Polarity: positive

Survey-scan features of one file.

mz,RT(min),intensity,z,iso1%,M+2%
481.102,4.10,3.7e1,-,-,-
151.042,4.12,1.1e2,-,-,-
169.988,4.12,1.1e1,-,-,-
1151.298,4.15,1.0e2,-,-,-
619.064,4.16,9.0e1,-,-,-
1695.371,4.16,8.0e1,-,-,-
114.071,4.16,1.4e1,-,-,-
659.097,4.17,2.9e1,-,-,-
181.054,4.19,8.8e1,-,-,-
155.079,4.19,2.0e1,-,-,-
114.968,4.19,1.0e1,-,-,-
579.177,4.21,1.1e1,-,-,-
177.052,4.22,2.9e1,-,-,-
593.163,4.24,4.7e1,-,-,-
129.126,4.25,2.1e1,-,-,-
331.182,4.25,4.4e1,-,-,-
339.085,4.26,2.3e1,-,-,-
1211.319,4.28,1.0e2,-,-,-
651.089,4.28,8.0e1,-,-,-
594.120,4.29,3.2e1,-,-,-
633.115,4.30,5.1e1,-,-,-
1836.282,4.30,4.7e1,-,-,-
1251.210,4.30,1.2e1,-,-,-
595.542,4.30,3.6e1,-,-,-
577.165,4.32,8.8e1,-,-,-
209.088,4.32,3.8e1,-,-,-
130.969,4.34,4.7e1,-,-,-
113.967,4.35,5.9e1,-,-,-
158.967,4.36,9.0e1,-,-,-
611.171,4.36,9.6e1,-,-,-
128.956,4.37,4.6e1,-,-,-
105.035,4.38,7.4e1,-,-,-
597.168,4.39,1.0e2,-,-,-
771.204,4.40,7.8e1,-,-,-
1436.344,4.40,2.4e1,-,-,-
801.203,4.41,7.4e1,-,-,-
791.191,4.41,5.6e1,-,-,-
840.129,4.41,5.2e1,-,-,-
785.176,4.41,4.5e1,-,-,-
820.208,4.41,4.4e1,-,-,-
